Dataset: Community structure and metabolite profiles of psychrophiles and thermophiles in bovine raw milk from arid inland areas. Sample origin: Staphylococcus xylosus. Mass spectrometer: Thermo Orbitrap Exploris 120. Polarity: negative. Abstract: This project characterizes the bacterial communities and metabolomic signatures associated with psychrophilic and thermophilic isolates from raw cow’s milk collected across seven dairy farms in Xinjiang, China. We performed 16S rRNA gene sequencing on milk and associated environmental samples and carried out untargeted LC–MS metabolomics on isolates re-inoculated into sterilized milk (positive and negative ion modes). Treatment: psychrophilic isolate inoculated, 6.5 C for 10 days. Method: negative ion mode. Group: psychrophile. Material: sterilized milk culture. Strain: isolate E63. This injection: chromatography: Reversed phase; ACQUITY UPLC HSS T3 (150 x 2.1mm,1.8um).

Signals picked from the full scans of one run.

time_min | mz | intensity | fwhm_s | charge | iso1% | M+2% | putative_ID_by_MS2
5.28 | 100.9340 | 5.9e5 | 5 | - | - | - |
5.28 | 387.2872 | 2.5e5 | 3 | 1 | 26 | - |
5.32 | 100.9339 | 6.5e5 | 1 | - | - | - |
5.33 | 265.1484 | 6.2e6 | 2 | 1 | 13 | 5 |
5.33 | 547.0683 | 6.5e5 | 2 | 1 | 34 | 8 |
5.33 | 667.2882 | 3.8e5 | 2 | 1 | 53 | 27 |
5.33 | 365.0737 | 2.3e5 | 2 | 1 | 23 | - |
5.33 | 294.8318 | 2.0e5 | 46 | 1 | 29 | - |
5.34 | 297.1536 | 5.9e5 | 4 | 1 | 17 | 4 |
5.34 | 338.1981 | 2.9e5 | 3 | 1 | 24 | - |
5.34 | 625.2407 | 2.2e5 | 2 | 1 | 44 | 28 |
5.34 | 116.9288 | 2.4e6 | 3 | - | - | - |
5.35 | 221.1219 | 5.3e5 | 2 | 1 | 9 | - |
5.35 | 316.8909 | 2.9e5 | 55 | - | - | - |
5.35 | 117.9289 | 2.9e5 | 1 | - | - | - |
5.35 | 206.1554 | 2.6e5 | 3 | 1 | 17 | - |
5.36 | 272.9714 | 3.7e5 | 72 | - | - | - |
5.39 | 116.9288 | 2.4e6 | 4 | - | - | - |
5.39 | 547.0683 | 2.3e6 | 2 | 1 | 37 | 7 |
5.40 | 117.9290 | 2.9e5 | 14 | - | - | - |
5.41 | 311.2235 | 5.8e5 | 3 | 1 | 20 | 3 | C18H31O4-
5.46 | 116.9288 | 2.3e6 | 5 | - | - | - |
5.47 | 913.5300 | 2.6e5 | 3 | 1 | 57 | 49 |
5.47 | 405.0901 | 2.5e5 | 40 | 1 | 28 | - |
5.47 | 239.0602 | 3.2e6 | 3 | - | - | - |
5.47 | 223.0288 | 1.2e6 | 3 | - | - | - |
5.47 | 241.0569 | 3.3e5 | 3 | - | - | - |
5.48 | 240.0595 | 4.1e5 | 3 | 1 | 8 | 8 |
5.52 | 347.0566 | 2.4e5 | 3 | 1 | 28 | - |
5.52 | 311.1693 | 2.3e6 | 3 | 1 | 20 | 4 |
5.54 | 116.9288 | 2.1e6 | 4 | - | - | - |
5.55 | 351.2215 | 2.7e5 | 3 | 1 | 17 | - |
5.56 | 223.1344 | 2.5e5 | 2 | 1 | 16 | - | C13H19O3-
5.57 | 309.1747 | 4.4e6 | 2 | 1 | 15 | 2 |
5.57 | 711.3143 | 3.7e5 | 2 | 1 | 45 | 36 |
5.57 | 447.0844 | 3.5e5 | 3 | 1 | 15 | 12 |
5.57 | 189.0229 | 2.3e5 | 2 | 1 | 11 | 34 |
5.57 | 331.0619 | 2.2e5 | 3 | 1 | 21 | - |
5.58 | 397.0581 | 2.5e5 | 29 | - | - | - |
5.60 | 395.0613 | 5.1e5 | 29 | - | - | - |
5.61 | 422.0804 | 2.9e5 | 30 | 1 | 29 | 16 |
5.61 | 116.9288 | 2.2e6 | 11 | - | - | - |
5.68 | 353.2008 | 3.3e6 | 2 | 1 | 18 | 4 |
5.68 | 755.3400 | 2.0e5 | 2 | 1 | 59 | 33 |
5.69 | 169.8344 | 3.0e5 | 66 | - | - | - |
5.69 | 511.0970 | 4.8e5 | 3 | 1 | 15 | - |
5.69 | 528.0877 | 2.3e5 | 3 | 1 | 18 | - |
5.69 | 579.0342 | 2.0e5 | 53 | - | - | - |
5.71 | 325.1849 | 3.4e6 | 3 | 1 | 19 | 4 |
5.73 | 293.1797 | 4.5e6 | 2 | 1 | 16 | 4 | C17H25O4-
5.73 | 695.3192 | 4.9e5 | 2 | 1 | 55 | 28 |
5.75 | 397.2271 | 1.9e6 | 2 | 1 | 19 | 3 |
5.75 | 487.3438 | 1.6e6 | 2 | 1 | 33 | 6 |
5.75 | 533.3496 | 3.4e5 | 2 | 1 | 35 | - |
5.76 | 167.8371 | 2.5e5 | 64 | - | - | - |
5.77 | 573.3086 | 2.2e5 | 3 | 1 | 37 | 12 |
5.77 | 421.2274 | 5.0e5 | 2 | 1 | 24 | - | C20H37O7S-
5.78 | 455.0282 | 2.2e5 | 35 | - | - | - |
5.79 | 420.2511 | 3.7e6 | 3 | 1 | 24 | 4 |
5.79 | 116.9288 | 2.7e6 | 1 | - | - | - |
5.79 | 374.2454 | 1.6e6 | 2 | 1 | 22 | 3 |
5.79 | 410.2224 | 6.2e5 | 2 | 1 | 25 | 33 |
5.79 | 437.2412 | 6.0e5 | 3 | 1 | 25 | - |
5.79 | 592.1000 | 2.1e5 | 3 | 1 | 24 | - |
5.79 | 492.1817 | 7.3e5 | 3 | 1 | 32 | 8 |
5.79 | 575.1101 | 3.6e5 | 3 | 1 | 23 | - |
5.80 | 100.9339 | 1.6e6 | 36 | - | - | - |
5.80 | 441.2533 | 1.0e6 | 2 | 1 | 22 | 4 |
5.81 | 117.9290 | 2.9e5 | 11 | 1 | 12 | - |
5.83 | 860.5368 | 2.4e5 | 2 | 1 | 58 | 20 |
5.84 | 341.3066 | 2.1e5 | 11 | - | - | - |
5.84 | 485.2831 | 6.6e6 | 2 | 1 | 31 | 5 |
5.84 | 887.4225 | 6.7e5 | 2 | 1 | 64 | 35 |
5.84 | 585.2092 | 3.0e5 | 2 | 1 | 46 | 14 |
5.85 | 459.2033 | 1.2e6 | 3 | 1 | 28 | 6 |
5.85 | 542.1051 | 2.5e5 | 28 | 1 | 37 | - |
5.85 | 575.0533 | 2.4e5 | 37 | 1 | 54 | - |
5.86 | 515.0860 | 8.0e5 | 33 | 1 | 37 | - |
5.87 | 529.3061 | 2.8e5 | 2 | 1 | 26 | - |
5.88 | 639.1227 | 2.6e5 | 3 | 1 | 21 | - |
5.89 | 517.0834 | 4.1e5 | 33 | - | - | - |
5.91 | 339.2003 | 3.2e6 | 3 | 1 | 21 | 5 |
5.93 | 271.2284 | 3.3e5 | 12 | 1 | 24 | - |
5.93 | 371.0666 | 2.8e5 | 3 | 1 | 36 | 24 |
5.95 | 332.2450 | 3.7e5 | 3 | 1 | 18 | - |
5.95 | 703.1351 | 2.4e5 | 3 | 1 | 28 | - |
5.97 | 337.2061 | 3.7e6 | 2 | 1 | 18 | 2 |
5.97 | 739.3457 | 3.0e5 | 2 | 1 | 56 | - |
5.98 | 441.1023 | 2.0e5 | 43 | 1 | 29 | - |
5.98 | 491.2674 | 5.4e5 | 3 | 1 | 37 | 8 |
5.98 | 537.2731 | 2.8e5 | 2 | 1 | 29 | - |
5.98 | 101.9341 | 2.3e5 | 16 | - | - | - |
5.99 | 639.1227 | 2.1e5 | 5 | 1 | 29 | - |
6.01 | 499.0725 | 7.1e5 | 51 | - | - | - |
6.01 | 117.9290 | 2.5e5 | 8 | 1 | 10 | - |
6.01 | 438.1093 | 9.7e5 | 48 | - | - | - |
6.01 | 519.0670 | 3.7e5 | 60 | - | - | - |
6.01 | 371.0666 | 2.0e5 | 3 | 1 | 27 | 21 |
6.01 | 575.1852 | 2.0e5 | 59 | - | - | - |
6.05 | 339.1670 | 4.3e5 | 3 | 1 | 21 | - |
